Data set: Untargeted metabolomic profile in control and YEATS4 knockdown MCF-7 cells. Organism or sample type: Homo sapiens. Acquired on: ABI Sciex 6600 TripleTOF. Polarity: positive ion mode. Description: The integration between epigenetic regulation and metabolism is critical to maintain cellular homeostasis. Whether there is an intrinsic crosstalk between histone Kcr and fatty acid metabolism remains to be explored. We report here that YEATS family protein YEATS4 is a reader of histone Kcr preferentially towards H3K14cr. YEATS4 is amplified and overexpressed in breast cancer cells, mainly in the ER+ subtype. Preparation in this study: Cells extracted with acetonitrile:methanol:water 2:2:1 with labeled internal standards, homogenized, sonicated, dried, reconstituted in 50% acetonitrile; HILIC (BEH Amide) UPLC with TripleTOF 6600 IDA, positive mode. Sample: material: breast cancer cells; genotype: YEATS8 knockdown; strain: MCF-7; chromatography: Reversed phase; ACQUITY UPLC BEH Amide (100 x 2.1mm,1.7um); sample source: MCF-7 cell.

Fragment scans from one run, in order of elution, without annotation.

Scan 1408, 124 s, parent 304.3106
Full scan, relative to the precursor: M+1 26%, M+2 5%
| m/z | rel. int. |
|---|---|
| 304.309 | 536 |
| 256.282 | 280 |
| 230.259 | 467 |
| 212.248 | 999 |
| 156.100 | 187 |
| 113.062 | 187 |
| 111.120 | 187 |
| 91.058 | 899 |
| 88.073 | 187 |
| 79.052 | 93 |
| 74.061 | 93 |
| 65.041 | 93 |
| 62.060 | 93 |
| 58.065 | 374 |
| 57.072 | 187 |
| 56.053 | 93 |
| 44.055 | 93 |
| 41.038 | 93 |

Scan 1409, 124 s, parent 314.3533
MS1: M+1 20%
| m/z | rel. int. |
|---|---|
| 314.354 | 999 |
| 304.309 | 158 |
| 280.132 | 158 |
| 243.099 | 158 |
| 234.123 | 158 |
| 212.248 | 237 |
| 137.066 | 79 |
| 136.063 | 316 |
| 135.058 | 79 |
| 130.067 | 79 |
| 121.093 | 158 |
| 120.085 | 316 |
| 93.074 | 79 |
| 91.056 | 158 |
| 90.092 | 158 |
| 88.083 | 79 |
| 71.086 | 79 |
| 58.067 | 79 |

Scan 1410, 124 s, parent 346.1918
| m/z | rel. int. |
|---|---|
| 216.044 | 250 |
| 204.053 | 500 |
| 196.133 | 250 |
| 181.063 | 250 |
| 179.092 | 250 |
| 174.993 | 250 |
| 163.080 | 250 |
| 158.111 | 250 |
| 154.827 | 250 |
| 151.065 | 250 |
| 150.025 | 250 |
| 147.058 | 250 |
| 139.040 | 250 |
| 136.066 | 250 |
| 124.010 | 250 |
| 98.987 | 999 |
| 77.018 | 250 |
| 60.049 | 250 |

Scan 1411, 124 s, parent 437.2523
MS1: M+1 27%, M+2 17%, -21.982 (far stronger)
| m/z | rel. int. |
|---|---|
| 420.173 | 500 |
| 419.257 | 999 |
| 419.142 | 500 |
| 398.242 | 500 |
| 393.221 | 500 |
| 340.193 | 999 |
| 328.195 | 500 |
| 304.086 | 500 |
| 281.074 | 428 |
| 280.092 | 428 |
| 279.138 | 428 |
| 278.736 | 428 |
| 273.854 | 428 |
| 269.163 | 500 |
| 207.122 | 500 |
| 206.146 | 500 |
| 187.120 | 500 |
| 95.064 | 500 |

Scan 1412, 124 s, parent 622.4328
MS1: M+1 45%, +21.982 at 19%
| m/z | rel. int. |
|---|---|
| 622.435 | 309 |
| 454.314 | 46 |
| 443.529 | 46 |
| 440.497 | 46 |
| 437.274 | 46 |
| 424.653 | 46 |
| 414.652 | 39 |
| 409.229 | 39 |
| 400.140 | 39 |
| 399.134 | 39 |
| 396.164 | 39 |
| 393.215 | 46 |
| 388.024 | 39 |
| 387.432 | 39 |
| 185.082 | 46 |
| 184.078 | 999 |
| 125.002 | 46 |
| 95.086 | 46 |

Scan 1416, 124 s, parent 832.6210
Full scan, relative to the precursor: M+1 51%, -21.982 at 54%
| m/z | rel. int. |
|---|---|
| 832.624 | 999 |
| 818.583 | 9 |
| 184.080 | 318 |

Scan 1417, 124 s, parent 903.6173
| m/z | rel. int. |
|---|---|
| 903.615 | 27 |
| 832.616 | 999 |
| 184.078 | 130 |

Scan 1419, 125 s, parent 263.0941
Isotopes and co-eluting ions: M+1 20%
| m/z | rel. int. |
|---|---|
| 263.092 | 77 |
| 237.171 | 77 |
| 183.097 | 77 |
| 179.064 | 66 |
| 176.056 | 77 |
| 174.042 | 790 |
| 173.037 | 77 |
| 159.063 | 77 |
| 158.095 | 230 |
| 146.036 | 77 |
| 144.074 | 77 |
| 143.075 | 77 |
| 136.066 | 77 |
| 132.015 | 999 |
| 130.063 | 230 |
| 91.059 | 77 |
| 86.010 | 518 |
| 59.001 | 77 |

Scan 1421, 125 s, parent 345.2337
| m/z | rel. int. |
|---|---|
| 285.309 | 999 |
| 282.302 | 999 |
| 245.158 | 500 |
| 236.088 | 500 |
| 224.211 | 999 |
| 216.087 | 500 |
| 208.899 | 500 |
| 178.108 | 500 |
| 163.058 | 500 |
| 147.089 | 500 |
| 144.071 | 500 |
| 143.941 | 500 |
| 98.988 | 500 |
| 95.086 | 999 |
| 89.063 | 500 |
| 60.046 | 999 |
| 45.036 | 999 |
| 44.050 | 999 |

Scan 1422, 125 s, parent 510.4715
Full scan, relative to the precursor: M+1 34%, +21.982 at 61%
| m/z | rel. int. |
|---|---|
| 510.470 | 999 |
| 506.139 | 140 |
| 430.196 | 70 |
| 400.702 | 70 |
| 345.031 | 70 |
| 339.312 | 70 |
| 339.081 | 60 |
| 331.352 | 60 |
| 285.839 | 70 |
| 283.172 | 70 |
| 281.856 | 70 |
| 275.298 | 70 |
| 224.203 | 70 |
| 207.115 | 70 |
| 96.053 | 70 |
| 85.030 | 209 |
| 62.956 | 70 |
| 60.087 | 70 |

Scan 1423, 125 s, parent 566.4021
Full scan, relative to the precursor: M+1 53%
| m/z | rel. int. |
|---|---|
| 510.477 | 500 |
| 475.162 | 250 |
| 326.977 | 214 |
| 322.999 | 214 |
| 322.898 | 214 |
| 319.134 | 214 |
| 317.006 | 214 |
| 313.993 | 214 |
| 311.922 | 214 |
| 311.326 | 214 |
| 310.330 | 214 |
| 239.168 | 250 |
| 232.890 | 250 |
| 184.080 | 999 |
| 152.964 | 250 |
| 135.122 | 250 |
| 76.959 | 250 |
| 57.980 | 250 |

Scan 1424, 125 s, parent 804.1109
| m/z | rel. int. |
|---|---|
| 745.514 | 33 |
| 184.080 | 999 |
| 125.004 | 20 |

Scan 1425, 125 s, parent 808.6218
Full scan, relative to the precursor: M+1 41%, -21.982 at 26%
| m/z | rel. int. |
|---|---|
| 808.617 | 999 |
| 804.586 | 22 |
| 184.080 | 442 |

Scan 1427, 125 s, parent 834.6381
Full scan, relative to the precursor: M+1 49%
| m/z | rel. int. |
|---|---|
| 834.640 | 999 |
| 822.637 | 8 |
| 184.080 | 353 |

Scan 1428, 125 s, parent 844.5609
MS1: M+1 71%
| m/z | rel. int. |
|---|---|
| 844.564 | 86 |
| 834.636 | 999 |
| 785.471 | 25 |
| 184.078 | 125 |

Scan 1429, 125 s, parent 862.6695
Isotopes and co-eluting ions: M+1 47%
| m/z | rel. int. |
|---|---|
| 862.675 | 999 |
| 844.568 | 28 |
| 785.475 | 8 |
| 703.596 | 8 |
| 185.084 | 8 |
| 184.080 | 338 |

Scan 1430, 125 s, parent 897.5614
| m/z | rel. int. |
|---|---|
| 879.611 | 40 |
| 862.654 | 999 |
| 819.536 | 27 |
| 184.082 | 143 |

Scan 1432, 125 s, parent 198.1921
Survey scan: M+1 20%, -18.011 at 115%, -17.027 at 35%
| m/z | rel. int. |
|---|---|
| 181.901 | 200 |
| 160.803 | 200 |
| 139.059 | 200 |
| 136.918 | 200 |
| 125.053 | 200 |
| 107.086 | 400 |
| 100.111 | 400 |
| 98.977 | 999 |
| 97.105 | 200 |
| 96.049 | 400 |
| 95.062 | 200 |
| 93.061 | 200 |
| 83.085 | 400 |
| 74.930 | 200 |
| 69.051 | 200 |
| 44.019 | 171 |
| 43.066 | 171 |
| 42.009 | 171 |

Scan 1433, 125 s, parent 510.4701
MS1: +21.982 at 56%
| m/z | rel. int. |
|---|---|
| 510.467 | 999 |
| 495.912 | 86 |
| 459.152 | 86 |
| 458.201 | 86 |
| 443.055 | 86 |
| 357.901 | 86 |
| 339.301 | 86 |
| 329.742 | 74 |
| 326.126 | 74 |
| 324.111 | 74 |
| 267.236 | 86 |
| 236.900 | 86 |
| 223.129 | 86 |
| 198.185 | 86 |
| 193.145 | 86 |
| 85.030 | 345 |
| 72.903 | 86 |
| 60.081 | 86 |

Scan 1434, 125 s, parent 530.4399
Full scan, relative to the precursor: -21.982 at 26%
| m/z | rel. int. |
|---|---|
| 523.215 | 500 |
| 515.611 | 500 |
| 510.483 | 999 |
| 487.551 | 500 |
| 484.379 | 500 |
| 341.305 | 500 |
| 339.304 | 500 |
| 332.666 | 428 |
| 320.906 | 428 |
| 320.780 | 428 |
| 317.133 | 428 |
| 316.041 | 428 |
| 313.206 | 428 |
| 285.765 | 500 |
| 181.076 | 500 |
| 134.821 | 500 |
| 109.106 | 999 |
| 85.030 | 999 |

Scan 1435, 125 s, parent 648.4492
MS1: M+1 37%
| m/z | rel. int. |
|---|---|
| 620.637 | 32 |
| 556.097 | 32 |
| 530.453 | 32 |
| 507.423 | 32 |
| 494.352 | 32 |
| 465.374 | 28 |
| 460.894 | 28 |
| 432.116 | 28 |
| 431.667 | 28 |
| 431.106 | 28 |
| 429.302 | 28 |
| 373.067 | 32 |
| 251.000 | 32 |
| 185.121 | 32 |
| 184.082 | 999 |
| 166.071 | 32 |
| 100.038 | 32 |
| 46.980 | 32 |

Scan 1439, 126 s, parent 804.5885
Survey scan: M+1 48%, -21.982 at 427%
| m/z | rel. int. |
|---|---|
| 804.590 | 999 |
| 796.621 | 32 |
| 745.503 | 33 |
| 621.530 | 8 |
| 184.080 | 359 |

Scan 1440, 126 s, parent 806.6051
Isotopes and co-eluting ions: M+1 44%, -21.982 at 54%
| m/z | rel. int. |
|---|---|
| 806.604 | 999 |
| 804.582 | 59 |
| 184.080 | 532 |

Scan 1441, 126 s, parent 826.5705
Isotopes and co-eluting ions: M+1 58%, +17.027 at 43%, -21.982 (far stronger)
| m/z | rel. int. |
|---|---|
| 806.601 | 999 |
| 767.492 | 21 |
| 184.080 | 221 |

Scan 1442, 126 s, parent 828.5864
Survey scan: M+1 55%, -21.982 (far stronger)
| m/z | rel. int. |
|---|---|
| 828.589 | 999 |
| 826.580 | 217 |
| 792.501 | 25 |
| 769.503 | 94 |
| 767.523 | 25 |
| 645.537 | 12 |
| 578.371 | 12 |
| 484.261 | 12 |
| 478.000 | 12 |
| 443.813 | 12 |
| 414.932 | 12 |
| 400.429 | 12 |
| 390.131 | 12 |
| 321.942 | 12 |
| 184.080 | 49 |
| 146.980 | 12 |
| 138.983 | 12 |
| 86.097 | 37 |

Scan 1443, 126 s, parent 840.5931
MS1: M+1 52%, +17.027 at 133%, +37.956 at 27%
| m/z | rel. int. |
|---|---|
| 828.597 | 999 |
| 822.589 | 152 |
| 782.614 | 228 |
| 781.490 | 152 |
| 769.491 | 304 |
| 755.602 | 228 |
| 699.565 | 954 |
| 687.566 | 152 |
| 645.512 | 152 |
| 353.245 | 76 |
| 216.991 | 76 |
| 210.236 | 76 |
| 196.064 | 76 |
| 186.082 | 152 |
| 185.075 | 76 |
| 184.076 | 996 |
| 133.092 | 76 |
| 68.081 | 76 |

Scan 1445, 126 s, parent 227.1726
| m/z | rel. int. |
|---|---|
| 168.145 | 666 |
| 164.160 | 666 |
| 96.093 | 999 |
| 94.072 | 333 |
| 86.063 | 333 |
| 85.048 | 333 |
| 83.090 | 999 |
| 82.079 | 333 |
| 81.072 | 666 |
| 79.055 | 333 |
| 77.037 | 333 |
| 70.073 | 666 |
| 69.071 | 333 |
| 67.056 | 333 |
| 57.072 | 333 |
| 56.057 | 333 |
| 55.057 | 333 |
| 41.041 | 333 |

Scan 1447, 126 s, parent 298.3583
| m/z | rel. int. |
|---|---|
| 298.354 | 254 |
| 163.044 | 35 |
| 150.081 | 53 |
| 136.064 | 999 |
| 119.037 | 35 |
| 103.023 | 35 |
| 75.025 | 70 |
| 74.101 | 35 |
| 61.012 | 53 |
| 57.071 | 35 |

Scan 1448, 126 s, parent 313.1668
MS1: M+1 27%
| m/z | rel. int. |
|---|---|
| 298.361 | 215 |
| 211.137 | 30 |
| 195.073 | 30 |
| 171.039 | 30 |
| 168.164 | 30 |
| 166.098 | 59 |
| 149.023 | 30 |
| 136.069 | 325 |
| 123.063 | 30 |
| 120.082 | 999 |
| 105.046 | 30 |
| 103.059 | 59 |
| 100.021 | 30 |
| 93.075 | 30 |
| 91.059 | 59 |
| 81.071 | 30 |
| 77.039 | 30 |
| 71.090 | 30 |

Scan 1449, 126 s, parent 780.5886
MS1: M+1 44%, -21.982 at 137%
| m/z | rel. int. |
|---|---|
| 780.590 | 999 |
| 184.080 | 547 |

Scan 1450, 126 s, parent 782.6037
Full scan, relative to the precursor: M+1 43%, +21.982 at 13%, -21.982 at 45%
| m/z | rel. int. |
|---|---|
| 782.602 | 999 |
| 780.583 | 174 |
| 185.082 | 14 |
| 184.080 | 595 |

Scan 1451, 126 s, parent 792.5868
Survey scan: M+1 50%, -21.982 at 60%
| m/z | rel. int. |
|---|---|
| 792.592 | 147 |
| 782.602 | 999 |
| 651.557 | 150 |
| 184.080 | 287 |

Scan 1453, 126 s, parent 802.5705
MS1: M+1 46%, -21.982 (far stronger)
| m/z | rel. int. |
|---|---|
| 802.574 | 999 |
| 800.565 | 85 |
| 746.351 | 18 |
| 743.493 | 136 |
| 741.452 | 18 |
| 661.488 | 18 |
| 619.503 | 45 |
| 617.465 | 18 |
| 282.217 | 9 |
| 276.996 | 9 |
| 186.080 | 9 |
| 185.088 | 18 |
| 184.074 | 159 |
| 170.108 | 9 |
| 146.992 | 27 |
| 117.047 | 9 |
| 86.101 | 18 |
| 62.971 | 9 |

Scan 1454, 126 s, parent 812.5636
| m/z | rel. int. |
|---|---|
| 803.072 | 24 |
| 802.578 | 336 |
| 794.572 | 24 |
| 776.544 | 24 |
| 769.541 | 35 |
| 754.570 | 35 |
| 743.505 | 59 |
| 727.535 | 24 |
| 671.516 | 47 |
| 619.500 | 24 |
| 263.064 | 24 |
| 262.062 | 24 |
| 186.084 | 35 |
| 185.080 | 67 |
| 184.078 | 999 |
| 164.013 | 24 |
| 125.001 | 24 |

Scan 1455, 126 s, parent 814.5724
| m/z | rel. int. |
|---|---|
| 812.647 | 534 |
| 812.150 | 40 |
| 796.585 | 81 |
| 771.531 | 40 |
| 755.489 | 40 |
| 729.545 | 40 |
| 673.550 | 131 |
| 671.520 | 40 |
| 295.035 | 20 |
| 229.967 | 20 |
| 217.998 | 20 |
| 186.089 | 20 |
| 185.084 | 81 |
| 184.080 | 999 |
| 164.014 | 20 |
| 160.969 | 20 |
| 132.099 | 20 |
| 80.922 | 20 |

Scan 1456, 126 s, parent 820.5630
| m/z | rel. int. |
|---|---|
| 820.562 | 999 |
| 814.667 | 783 |
| 802.558 | 69 |
| 780.579 | 69 |
| 761.469 | 242 |
| 679.581 | 454 |
| 676.489 | 69 |
| 673.524 | 69 |
| 369.765 | 34 |
| 367.331 | 34 |
| 334.686 | 34 |
| 330.299 | 34 |
| 303.332 | 34 |
| 296.207 | 34 |
| 285.129 | 34 |
| 185.079 | 34 |
| 184.078 | 580 |
| 168.883 | 34 |

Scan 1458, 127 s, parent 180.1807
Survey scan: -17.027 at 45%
| m/z | rel. int. |
|---|---|
| 108.085 | 306 |
| 107.053 | 999 |
| 98.002 | 306 |
| 96.090 | 306 |
| 89.063 | 306 |
| 82.071 | 153 |
| 81.959 | 153 |
| 81.074 | 306 |
| 79.063 | 153 |
| 77.043 | 153 |
| 69.071 | 153 |
| 68.026 | 153 |
| 67.062 | 153 |
| 61.014 | 153 |
| 57.069 | 306 |
| 55.055 | 306 |
| 45.034 | 306 |
| 42.034 | 153 |

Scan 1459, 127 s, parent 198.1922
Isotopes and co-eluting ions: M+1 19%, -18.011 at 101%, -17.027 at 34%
| m/z | rel. int. |
|---|---|
| 180.086 | 666 |
| 107.086 | 666 |
| 100.061 | 333 |
| 98.978 | 999 |
| 97.998 | 333 |
| 96.058 | 333 |
| 95.090 | 333 |
| 86.060 | 666 |
| 83.093 | 333 |
| 81.071 | 333 |
| 79.054 | 333 |
| 74.935 | 333 |
| 69.070 | 666 |
| 57.040 | 333 |
| 55.055 | 999 |
| 44.012 | 333 |
| 43.022 | 333 |
| 41.043 | 333 |

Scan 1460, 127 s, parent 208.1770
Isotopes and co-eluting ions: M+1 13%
| m/z | rel. int. |
|---|---|
| 208.179 | 999 |
| 193.151 | 568 |
| 192.142 | 133 |
| 178.125 | 133 |
| 123.071 | 178 |
| 119.086 | 89 |
| 93.055 | 44 |
| 88.080 | 44 |
| 87.038 | 44 |
| 80.947 | 44 |
| 79.013 | 44 |
| 78.058 | 44 |
| 72.044 | 44 |
| 59.050 | 178 |
| 58.066 | 89 |
| 55.058 | 44 |
| 45.034 | 44 |
| 44.051 | 44 |

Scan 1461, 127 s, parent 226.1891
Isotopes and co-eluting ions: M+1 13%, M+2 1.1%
| m/z | rel. int. |
|---|---|
| 208.179 | 282 |
| 180.179 | 225 |
| 121.102 | 351 |
| 107.089 | 282 |
| 100.082 | 282 |
| 97.104 | 361 |
| 96.085 | 169 |
| 95.084 | 508 |
| 93.072 | 424 |
| 83.088 | 845 |
| 81.070 | 940 |
| 79.055 | 282 |
| 72.081 | 169 |
| 69.072 | 999 |
| 67.055 | 311 |
| 57.070 | 429 |
| 55.056 | 532 |
| 43.057 | 282 |

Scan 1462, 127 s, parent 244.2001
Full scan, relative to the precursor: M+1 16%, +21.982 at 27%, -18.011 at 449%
| m/z | rel. int. |
|---|---|
| 180.179 | 590 |
| 163.152 | 374 |
| 124.113 | 256 |
| 121.105 | 520 |
| 107.088 | 586 |
| 100.076 | 210 |
| 97.102 | 635 |
| 95.088 | 768 |
| 93.074 | 417 |
| 83.088 | 999 |
| 81.072 | 695 |
| 79.057 | 246 |
| 71.087 | 259 |
| 69.071 | 687 |
| 67.056 | 456 |
| 57.071 | 275 |
| 55.056 | 554 |
| 43.056 | 194 |

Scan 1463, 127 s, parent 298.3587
| m/z | rel. int. |
|---|---|
| 298.357 | 304 |
| 180.177 | 54 |
| 136.064 | 999 |
| 131.091 | 54 |
| 111.086 | 36 |
| 107.086 | 54 |
| 98.984 | 36 |
| 97.104 | 72 |
| 95.088 | 54 |
| 93.071 | 36 |
| 83.089 | 72 |
| 81.070 | 72 |
| 74.097 | 54 |
| 71.086 | 36 |
| 69.076 | 36 |
| 61.012 | 36 |
| 57.073 | 36 |
| 55.057 | 54 |

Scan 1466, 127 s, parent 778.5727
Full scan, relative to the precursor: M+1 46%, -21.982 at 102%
| m/z | rel. int. |
|---|---|
| 778.570 | 999 |
| 770.598 | 46 |
| 637.545 | 21 |
| 184.082 | 685 |
| 86.097 | 14 |

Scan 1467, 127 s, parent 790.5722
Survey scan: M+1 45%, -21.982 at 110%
| m/z | rel. int. |
|---|---|
| 790.568 | 116 |
| 778.570 | 388 |
| 649.553 | 999 |
| 184.080 | 135 |

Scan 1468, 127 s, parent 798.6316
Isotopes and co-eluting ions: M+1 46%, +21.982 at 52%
| m/z | rel. int. |
|---|---|
| 791.086 | 53 |
| 790.595 | 137 |
| 780.551 | 36 |
| 739.490 | 210 |
| 657.525 | 36 |
| 649.549 | 999 |
| 501.467 | 36 |
| 185.082 | 36 |
| 184.078 | 694 |
| 162.961 | 53 |

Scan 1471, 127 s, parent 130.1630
| m/z | rel. int. |
|---|---|
| 128.050 | 102 |
| 103.057 | 569 |
| 101.044 | 51 |
| 84.046 | 102 |
| 83.055 | 51 |
| 81.038 | 51 |
| 77.040 | 999 |
| 70.045 | 51 |
| 57.069 | 51 |
| 56.049 | 102 |
| 55.022 | 51 |
| 53.040 | 102 |
| 51.027 | 51 |
| 46.034 | 44 |
| 45.005 | 44 |
| 42.035 | 44 |
| 41.040 | 153 |
| 40.057 | 44 |

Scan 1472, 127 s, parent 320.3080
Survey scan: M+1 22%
| m/z | rel. int. |
|---|---|
| 320.309 | 758 |
| 293.110 | 54 |
| 275.181 | 54 |
| 257.108 | 54 |
| 228.238 | 272 |
| 211.115 | 54 |
| 186.070 | 54 |
| 157.079 | 54 |
| 130.071 | 218 |
| 114.894 | 54 |
| 91.058 | 999 |
| 83.952 | 54 |
| 78.984 | 54 |
| 77.042 | 54 |
| 61.046 | 54 |
| 60.047 | 109 |
| 58.069 | 164 |
| 51.022 | 54 |

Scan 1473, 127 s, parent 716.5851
| m/z | rel. int. |
|---|---|
| 716.591 | 404 |
| 657.413 | 31 |
| 575.531 | 767 |
| 480.323 | 31 |
| 280.282 | 31 |
| 237.227 | 31 |
| 184.078 | 999 |

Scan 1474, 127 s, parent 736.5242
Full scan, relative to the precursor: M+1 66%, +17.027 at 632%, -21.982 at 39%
| m/z | rel. int. |
|---|---|
| 719.419 | 34 |
| 716.583 | 107 |
| 595.492 | 999 |
| 575.528 | 210 |
| 365.279 | 34 |
| 328.276 | 34 |
| 311.279 | 86 |
| 186.091 | 34 |
| 185.082 | 86 |
| 184.080 | 375 |

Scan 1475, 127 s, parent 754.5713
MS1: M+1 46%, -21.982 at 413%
| m/z | rel. int. |
|---|---|
| 754.570 | 999 |
| 695.492 | 21 |
| 184.080 | 645 |
| 86.097 | 16 |

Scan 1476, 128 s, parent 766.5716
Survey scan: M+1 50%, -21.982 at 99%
| m/z | rel. int. |
|---|---|
| 766.565 | 111 |
| 754.570 | 253 |
| 625.544 | 999 |
| 339.306 | 38 |
| 184.080 | 83 |

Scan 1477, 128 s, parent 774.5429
| m/z | rel. int. |
|---|---|
| 766.573 | 141 |
| 715.459 | 29 |
| 625.548 | 913 |
| 339.301 | 44 |
| 186.085 | 29 |
| 185.080 | 96 |
| 184.080 | 999 |

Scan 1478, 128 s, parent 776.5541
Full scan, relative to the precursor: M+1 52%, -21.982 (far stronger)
| m/z | rel. int. |
|---|---|
| 776.555 | 999 |
| 774.625 | 768 |
| 774.175 | 36 |
| 773.612 | 36 |
| 758.602 | 54 |
| 733.426 | 36 |
| 717.479 | 168 |
| 635.538 | 265 |
| 617.542 | 36 |
| 610.719 | 36 |
| 593.495 | 54 |
| 502.336 | 36 |
| 476.339 | 36 |
| 186.089 | 71 |
| 185.080 | 89 |
| 184.078 | 575 |
| 125.004 | 36 |
| 79.992 | 18 |

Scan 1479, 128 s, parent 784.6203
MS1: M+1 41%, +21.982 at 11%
| m/z | rel. int. |
|---|---|
| 784.620 | 999 |
| 184.080 | 531 |

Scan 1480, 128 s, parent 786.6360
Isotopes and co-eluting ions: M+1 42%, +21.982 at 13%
| m/z | rel. int. |
|---|---|
| 786.633 | 999 |
| 784.612 | 123 |
| 184.080 | 582 |

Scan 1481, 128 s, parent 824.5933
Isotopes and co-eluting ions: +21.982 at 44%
| m/z | rel. int. |
|---|---|
| 824.592 | 52 |
| 786.636 | 999 |
| 184.080 | 284 |

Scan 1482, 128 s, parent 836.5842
| m/z | rel. int. |
|---|---|
| 824.600 | 133 |
| 818.626 | 54 |
| 778.534 | 54 |
| 756.582 | 54 |
| 304.248 | 27 |
| 293.988 | 27 |
| 283.221 | 27 |
| 262.053 | 355 |
| 261.253 | 27 |
| 253.793 | 27 |
| 246.966 | 27 |
| 189.953 | 27 |
| 186.087 | 27 |
| 185.082 | 54 |
| 184.080 | 999 |
| 172.025 | 54 |
| 162.809 | 27 |
| 153.102 | 27 |

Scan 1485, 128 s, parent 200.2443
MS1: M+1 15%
| m/z | rel. int. |
|---|---|
| 154.052 | 666 |
| 142.070 | 666 |
| 138.058 | 666 |
| 130.071 | 333 |
| 128.861 | 666 |
| 123.877 | 333 |
| 119.077 | 333 |
| 118.067 | 333 |
| 117.058 | 333 |
| 98.981 | 999 |
| 93.046 | 333 |
| 87.051 | 333 |
| 82.919 | 333 |
| 71.093 | 333 |
| 57.070 | 999 |
| 43.988 | 333 |
| 43.056 | 666 |
| 41.042 | 666 |

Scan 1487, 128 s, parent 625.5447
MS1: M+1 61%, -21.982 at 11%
| m/z | rel. int. |
|---|---|
| 625.544 | 999 |
| 339.306 | 507 |
| 230.250 | 685 |
| 212.241 | 373 |
| 203.186 | 149 |
| 199.187 | 149 |
| 184.078 | 149 |
| 175.147 | 149 |
| 154.971 | 75 |
| 149.151 | 75 |
| 135.123 | 149 |
| 133.100 | 75 |
| 110.121 | 75 |
| 109.104 | 75 |
| 71.091 | 224 |
| 64.046 | 75 |
| 62.062 | 224 |
| 57.069 | 224 |

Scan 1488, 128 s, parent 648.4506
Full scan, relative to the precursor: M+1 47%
| m/z | rel. int. |
|---|---|
| 648.457 | 510 |
| 625.548 | 65 |
| 494.330 | 22 |
| 477.447 | 22 |
| 434.198 | 22 |
| 425.690 | 22 |
| 418.221 | 22 |
| 388.821 | 22 |
| 374.373 | 22 |
| 341.209 | 22 |
| 339.301 | 22 |
| 331.799 | 22 |
| 274.841 | 22 |
| 271.781 | 22 |
| 217.814 | 22 |
| 185.147 | 22 |
| 184.082 | 999 |
| 41.064 | 22 |

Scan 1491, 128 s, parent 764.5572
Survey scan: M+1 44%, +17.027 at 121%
| m/z | rel. int. |
|---|---|
| 764.559 | 83 |
| 752.556 | 162 |
| 623.528 | 999 |
| 339.306 | 30 |
| 184.078 | 43 |

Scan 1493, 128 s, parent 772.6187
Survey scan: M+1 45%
| m/z | rel. int. |
|---|---|
| 772.620 | 999 |
| 770.594 | 33 |
| 184.078 | 694 |
| 86.098 | 21 |

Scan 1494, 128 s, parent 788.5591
| m/z | rel. int. |
|---|---|
| 772.616 | 759 |
| 745.510 | 29 |
| 730.559 | 22 |
| 647.516 | 96 |
| 186.083 | 131 |
| 185.084 | 135 |
| 184.080 | 999 |
| 86.098 | 29 |

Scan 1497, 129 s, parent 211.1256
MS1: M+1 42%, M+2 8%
| m/z | rel. int. |
|---|---|
| 211.129 | 150 |
| 169.078 | 68 |
| 165.123 | 335 |
| 152.108 | 46 |
| 149.090 | 46 |
| 139.099 | 464 |
| 124.091 | 68 |
| 123.069 | 68 |
| 122.074 | 603 |
| 110.075 | 68 |
| 107.067 | 46 |
| 103.026 | 23 |
| 99.044 | 23 |
| 82.015 | 23 |
| 81.047 | 999 |
| 59.059 | 23 |
| 54.040 | 23 |
| 42.035 | 23 |

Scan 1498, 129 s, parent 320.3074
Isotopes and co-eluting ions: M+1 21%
| m/z | rel. int. |
|---|---|
| 320.307 | 721 |
| 252.275 | 181 |
| 228.238 | 672 |
| 211.127 | 181 |
| 208.868 | 90 |
| 168.218 | 90 |
| 165.127 | 181 |
| 139.106 | 90 |
| 124.088 | 181 |
| 122.075 | 181 |
| 95.090 | 90 |
| 91.054 | 999 |
| 81.046 | 181 |
| 66.890 | 90 |
| 61.952 | 90 |
| 58.068 | 181 |
| 56.049 | 90 |
| 43.020 | 181 |

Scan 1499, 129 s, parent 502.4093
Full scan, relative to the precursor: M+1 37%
| m/z | rel. int. |
|---|---|
| 502.408 | 999 |
| 313.296 | 50 |
| 163.157 | 25 |
| 161.144 | 50 |
| 145.110 | 25 |
| 135.120 | 25 |
| 133.107 | 25 |
| 131.089 | 25 |
| 123.122 | 25 |
| 120.123 | 25 |
| 119.087 | 50 |
| 116.066 | 25 |
| 109.103 | 101 |
| 107.086 | 50 |
| 95.086 | 50 |
| 85.031 | 211 |
| 81.071 | 50 |
| 67.058 | 50 |

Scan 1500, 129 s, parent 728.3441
| m/z | rel. int. |
|---|---|
| 669.478 | 26 |
| 184.080 | 999 |

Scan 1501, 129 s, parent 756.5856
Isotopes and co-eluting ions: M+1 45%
| m/z | rel. int. |
|---|---|
| 756.586 | 999 |
| 184.080 | 729 |

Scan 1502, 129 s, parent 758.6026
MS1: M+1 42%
| m/z | rel. int. |
|---|---|
| 758.602 | 999 |
| 184.080 | 968 |

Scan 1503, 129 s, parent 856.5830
| m/z | rel. int. |
|---|---|
| 758.606 | 999 |
| 184.078 | 304 |

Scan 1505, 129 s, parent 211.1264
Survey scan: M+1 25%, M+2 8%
| m/z | rel. int. |
|---|---|
| 211.125 | 195 |
| 165.119 | 270 |
| 149.072 | 37 |
| 139.104 | 239 |
| 124.093 | 91 |
| 123.079 | 37 |
| 122.075 | 385 |
| 107.065 | 55 |
| 81.047 | 999 |
| 59.062 | 37 |
| 54.036 | 37 |
| 42.037 | 37 |

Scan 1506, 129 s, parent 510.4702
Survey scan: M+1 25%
| m/z | rel. int. |
|---|---|
| 359.762 | 200 |
| 356.305 | 200 |
| 353.271 | 200 |
| 339.273 | 200 |
| 282.772 | 200 |
| 267.126 | 200 |
| 222.772 | 200 |
| 220.815 | 200 |
| 211.133 | 400 |
| 167.148 | 200 |
| 165.114 | 200 |
| 139.097 | 400 |
| 129.850 | 200 |
| 122.083 | 400 |
| 111.953 | 200 |
| 85.028 | 999 |
| 81.047 | 400 |
| 44.036 | 200 |

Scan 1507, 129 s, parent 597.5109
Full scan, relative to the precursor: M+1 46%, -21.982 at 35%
| m/z | rel. int. |
|---|---|
| 510.476 | 799 |
| 313.281 | 400 |
| 311.279 | 999 |
| 237.238 | 400 |
| 203.188 | 400 |
| 173.139 | 400 |
| 123.124 | 200 |
| 119.094 | 200 |
| 111.120 | 200 |
| 97.107 | 200 |
| 96.953 | 200 |
| 95.095 | 400 |
| 93.070 | 200 |
| 91.062 | 200 |
| 81.074 | 400 |
| 67.055 | 400 |
| 55.056 | 200 |
| 43.038 | 200 |

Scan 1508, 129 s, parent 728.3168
| m/z | rel. int. |
|---|---|
| 669.474 | 43 |
| 597.511 | 21 |
| 587.535 | 21 |
| 545.483 | 21 |
| 184.078 | 999 |
| 125.004 | 21 |
| 86.098 | 21 |
| 60.086 | 21 |
